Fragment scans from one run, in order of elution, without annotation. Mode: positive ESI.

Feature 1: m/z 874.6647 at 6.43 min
874.669=13 / 872.647=7 / 815.594=8 / 782.573=9 / 670.729=6 / 601.509=7 / 554.561=7 / 380.170=6 / 209.108=7 / 195.100=6 / 185.056=10 / 184.051=100 / 146.955=9 / 124.966=10

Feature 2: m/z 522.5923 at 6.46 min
522.592=100 / 517.791=2 / 490.261=2 / 339.278=2 / 287.063=2 / 271.313=2 / 270.880=2 / 270.295=5 / 259.159=2 / 211.270=1 / 184.050=2 / 153.097=2 / 135.088=2 / 99.086=2

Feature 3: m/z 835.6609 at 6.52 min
835.660=30 / 777.592=26 / 776.591=27 / 775.523=14 / 768.578=14 / 653.596=16 / 652.603=17 / 597.496=14 / 576.502=14 / 575.500=21 / 335.067=13 / 239.221=13 / 184.051=100 / 146.953=17

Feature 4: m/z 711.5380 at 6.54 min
711.532=12 / 708.530=11 / 669.224=11 / 668.244=11 / 653.486=16 / 652.463=17 / 530.495=11 / 528.465=13 / 350.228=14 / 186.053=17 / 185.053=22 / 184.051=100 / 175.122=12 / 110.151=12

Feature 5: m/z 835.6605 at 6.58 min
835.666=17 / 832.642=10 / 780.556=12 / 777.590=14 / 776.583=26 / 774.571=12 / 768.556=10 / 653.608=10 / 652.592=11 / 651.519=15 / 650.585=18 / 575.503=19 / 184.050=100 / 146.955=10

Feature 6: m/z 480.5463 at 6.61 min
480.540=100 / 462.495=15 / 437.486=17 / 378.014=14 / 256.286=15 / 256.248=13 / 254.262=14 / 228.213=25 / 228.153=14 / 226.227=14 / 225.068=13 / 225.023=13 / 177.072=13 / 172.091=13

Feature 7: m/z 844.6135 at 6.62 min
844.618=19 / 787.563=12 / 785.542=16 / 781.550=11 / 780.551=11 / 772.513=6 / 721.462=9 / 210.067=7 / 186.062=7 / 185.057=11 / 184.052=100 / 149.111=7 / 146.957=11 / 98.947=7

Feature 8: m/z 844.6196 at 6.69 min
844.629=22 / 787.563=12 / 786.545=14 / 785.541=14 / 780.553=15 / 663.589=12 / 662.538=9 / 661.540=13 / 197.127=9 / 185.054=23 / 184.050=100 / 178.096=10 / 146.951=18 / 86.059=26

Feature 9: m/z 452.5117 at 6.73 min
452.508=100 / 447.830=13 / 374.355=10 / 282.313=11 / 270.302=11 / 268.285=11 / 263.142=11 / 243.270=12 / 241.125=10 / 238.226=12 / 223.074=12 / 213.990=14 / 190.929=13 / 75.915=11

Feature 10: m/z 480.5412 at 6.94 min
480.542=100 / 478.996=5 / 478.492=7 / 431.258=7 / 396.346=8 / 339.276=5 / 330.125=6 / 292.250=6 / 256.242=9 / 242.261=5 / 228.212=11 / 187.072=5 / 133.061=7 / 84.046=7

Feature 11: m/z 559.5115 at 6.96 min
559.509=100 / 540.300=12 / 437.241=10 / 310.333=12 / 307.134=7 / 304.193=8 / 282.266=7 / 259.091=8 / 235.079=12 / 227.187=14 / 196.109=8 / 178.825=12 / 177.066=9 / 72.054=8

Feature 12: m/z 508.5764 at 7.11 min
508.575=100 / 506.553=15 / 505.275=14 / 492.540=13 / 492.505=14 / 352.352=11 / 297.319=16 / 242.260=11 / 201.091=11 / 182.078=13 / 177.104=13 / 133.053=13 / 99.090=11 / 89.024=13

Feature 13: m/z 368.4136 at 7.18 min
368.417=100 / 356.817=11 / 324.312=8 / 282.300=9 / 281.128=9 / 279.780=12 / 268.171=8 / 256.289=10 / 175.124=9 / 145.078=9 / 136.088=7 / 121.071=11 / 115.063=8 / 92.040=8

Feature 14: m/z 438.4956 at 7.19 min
438.493=100 / 436.355=15 / 422.387=7 / 420.420=8 / 393.332=8 / 306.705=7 / 242.262=8 / 231.117=8 / 214.228=13 / 201.147=8 / 186.029=9 / 177.093=7 / 106.032=8 / 91.020=11

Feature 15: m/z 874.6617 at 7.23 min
874.659=38 / 872.655=34 / 815.596=39 / 814.571=16 / 813.578=40 / 811.563=19 / 807.570=16 / 806.578=14 / 669.615=22 / 601.505=20 / 324.103=18 / 323.100=18 / 184.050=100 / 146.956=28

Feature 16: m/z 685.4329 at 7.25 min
685.434=100 / 681.521=4 / 625.840=4 / 609.403=4 / 608.391=4 / 553.328=5 / 552.319=5 / 496.268=11 / 495.283=4 / 471.426=4 / 251.213=4 / 222.024=4 / 184.053=8 / 117.068=4

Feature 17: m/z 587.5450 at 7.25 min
587.548=100 / 585.457=12 / 584.652=11 / 466.527=11 / 453.464=9 / 417.422=10 / 307.263=13 / 267.069=11 / 250.130=10 / 202.104=9 / 184.047=12 / 155.079=12 / 133.057=11 / 117.064=11

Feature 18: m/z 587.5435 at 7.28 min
587.542=100 / 585.458=24 / 576.471=11 / 565.910=11 / 565.872=14 / 545.363=11 / 527.389=11 / 476.407=12 / 313.187=11 / 284.264=12 / 217.098=11 / 185.052=11 / 173.096=11 / 143.041=11

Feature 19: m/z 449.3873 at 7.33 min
449.385=53 / 447.281=95 / 446.296=46 / 284.271=44 / 270.299=57 / 255.209=45 / 214.234=58 / 200.177=100 / 163.065=57 / 144.106=50 / 102.055=64 / 101.027=65 / 95.048=59 / 76.967=67

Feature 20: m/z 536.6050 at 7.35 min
536.605=100 / 534.595=8 / 494.523=9 / 360.021=8 / 299.295=18 / 299.048=16 / 284.284=13 / 283.268=9 / 282.265=30 / 281.283=11 / 278.091=7 / 206.172=7 / 167.029=11 / 100.032=8

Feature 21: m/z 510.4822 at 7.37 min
508.576=100 / 507.557=15 / 375.144=16 / 282.263=22 / 265.255=32 / 264.252=96 / 252.250=15 / 240.219=22 / 237.222=59 / 236.217=68 / 224.226=16 / 178.145=14 / 123.015=15 / 89.022=16

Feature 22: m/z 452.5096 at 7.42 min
452.511=100 / 349.195=13 / 327.128=10 / 284.248=10 / 282.304=9 / 256.248=18 / 254.276=15 / 228.232=8 / 212.217=9 / 200.212=8 / 200.178=11 / 197.105=8 / 175.033=8 / 49.966=8

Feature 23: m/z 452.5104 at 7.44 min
452.505=100 / 436.444=14 / 320.335=13 / 284.268=14 / 282.296=13 / 256.296=13 / 256.239=15 / 254.271=18 / 241.194=14 / 239.985=11 / 228.258=18 / 226.239=24 / 219.884=13 / 200.232=17

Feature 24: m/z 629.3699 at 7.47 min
629.365=100 / 626.587=9 / 525.374=11 / 351.218=9 / 340.277=9 / 337.260=12 / 282.260=11 / 260.081=8 / 250.278=9 / 177.141=10 / 161.109=9 / 155.086=10 / 135.090=8 / 79.032=9

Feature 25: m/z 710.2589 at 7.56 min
708.264=11 / 685.242=9 / 671.206=13 / 670.238=15 / 669.236=51 / 668.240=30 / 667.234=65 / 655.475=10 / 651.216=16 / 643.527=10 / 551.270=9 / 242.263=10 / 185.055=20 / 184.050=100

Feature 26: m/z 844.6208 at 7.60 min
844.620=27 / 842.509=6 / 788.595=7 / 788.550=7 / 787.562=14 / 785.569=9 / 781.559=7 / 780.557=12 / 655.559=7 / 261.157=7 / 261.044=12 / 185.055=8 / 184.050=100 / 146.952=13

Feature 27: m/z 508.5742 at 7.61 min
508.571=100 / 506.562=14 / 285.103=17 / 284.321=13 / 282.264=22 / 271.247=14 / 256.242=12 / 254.228=19 / 243.279=12 / 226.196=15 / 205.174=13 / 177.090=13 / 135.088=15 / 85.061=14

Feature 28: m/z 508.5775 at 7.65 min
508.574=100 / 469.357=9 / 466.493=11 / 390.166=12 / 365.317=10 / 293.185=10 / 283.283=11 / 282.268=12 / 255.227=13 / 254.223=14 / 252.250=9 / 104.070=13 / 82.025=15 / 76.102=12

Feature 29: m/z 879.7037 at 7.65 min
816.594=13 / 809.578=15 / 759.550=10 / 603.585=13 / 603.524=21 / 602.528=9 / 601.511=18 / 305.965=14 / 283.003=12 / 185.962=10 / 185.055=14 / 184.050=100 / 169.045=9 / 124.968=15

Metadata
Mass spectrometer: maXis
Run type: blank
Method: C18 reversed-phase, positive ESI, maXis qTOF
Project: Cross Sectional CF Sputum Samples
Keywords: cystic fibrosis, sputum
